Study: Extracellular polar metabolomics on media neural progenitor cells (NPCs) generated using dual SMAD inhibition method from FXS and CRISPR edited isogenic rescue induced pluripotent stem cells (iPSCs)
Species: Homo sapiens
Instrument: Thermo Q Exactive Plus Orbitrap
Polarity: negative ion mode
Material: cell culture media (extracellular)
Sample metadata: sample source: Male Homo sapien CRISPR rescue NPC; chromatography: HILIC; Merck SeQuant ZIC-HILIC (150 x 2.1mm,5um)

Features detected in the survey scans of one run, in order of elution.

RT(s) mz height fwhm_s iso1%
682 135.030 1.2e5 6 -
682 199.073 9.4e4 7 -
682 134.959 8.3e4 77 -
682 158.071 8.1e4 9 -
682 217.072 7.3e4 14 -
682 234.933 6.3e4 35 -
682 150.041 6.0e4 16 -
682 180.077 5.8e4 6 -
683 103.002 1.5e5 133 -
683 172.964 1.3e5 32 -
683 154.965 8.6e4 17 -
683 132.019 7.8e4 7 -
683 155.045 6.5e4 35 -
683 142.040 5.9e4 12 -
685 372.866 9.0e4 82 -
685 232.937 6.3e4 25 -
685 154.953 5.7e4 9 -
686 131.081 1.2e5 17 -
686 114.027 6.8e4 14 -
686 131.090 6.2e4 10 -
687 95.012 9.1e4 6 -
687 117.055 5.7e4 45 -
689 104.034 5.8e4 13 -
690 74.992 1.9e5 27 -
692 103.998 5.7e4 29 -
695 133.050 3.8e5 6 -
695 180.033 5.7e4 6 -
696 172.949 1.4e5 30 -
698 78.973 6.8e4 38 -
700 133.051 6.6e5 6 -
700 135.030 1.9e5 17 -
700 147.030 1.5e5 29 -
700 132.019 1.3e5 6 -
700 203.093 1.2e5 32 -
700 142.040 1.2e5 29 -
700 170.046 9.7e4 39 -
700 138.055 8.8e4 39 -
700 107.037 8.3e4 6 -
700 190.062 7.8e4 7 -
700 212.057 7.4e4 26 -
700 137.071 7.0e4 6 -
700 215.093 6.8e4 30 -
700 282.111 5.8e4 4 -
700 234.099 5.5e4 4 -
700 150.041 5.4e4 14 -
702 172.969 1.3e5 7 -
702 95.012 9.5e4 16 -
702 132.037 6.8e4 14 -
703 194.939 3.2e5 108 -
705 123.901 5.6e4 6 -
705 173.961 5.3e4 6 -
706 133.051 4.6e5 6 -
706 172.964 1.4e5 46 -
706 79.029 7.9e4 6 -
706 123.030 7.4e4 6 -
706 97.003 7.2e4 14 -
706 84.019 5.8e4 6 -
706 174.016 5.7e4 14 -
708 320.851 7.2e4 16 -
709 133.051 5.1e5 9 -
709 237.871 3.4e5 17 -
709 316.848 1.2e5 16 -
709 317.849 7.8e4 14 -
709 176.082 7.8e4 30 -
709 122.043 6.2e4 33 -
709 238.870 3.3e5 19 -
711 240.871 5.0e5 17 -
711 234.872 3.1e5 16 -
711 242.873 2.0e5 16 -
711 239.871 2.0e5 15 -
711 236.870 2.0e5 16 -
711 315.849 1.1e5 16 -
711 312.850 9.4e4 19 10
711 188.093 8.7e4 51 -
711 182.046 7.5e4 36 -
711 126.030 5.6e4 14 -
711 318.848 1.6e5 16 -
712 386.034 1.7e5 13 -
713 135.030 1.8e5 12 -
713 172.969 1.3e5 7 -
713 104.024 7.3e4 9 -
713 84.019 7.0e4 9 -
713 117.045 7.0e4 25 -
713 98.035 6.9e4 7 -
713 79.029 6.2e4 10 -
713 115.050 5.5e4 7 -
715 94.982 2.0e5 13 -
715 94.040 5.6e4 10 -
718 133.051 4.1e5 7 -
718 222.078 5.3e4 6 -
719 148.014 6.0e4 14 -
719 362.023 5.6e4 13 -
721 232.937 5.8e4 19 -
722 94.991 3.5e5 10 -
722 158.126 5.6e4 42 -
724 172.969 1.5e5 9 -
724 137.071 6.1e4 13 -
725 392.864 9.5e4 97 -
727 133.051 6.0e5 12 -
727 94.003 2.0e5 7 -
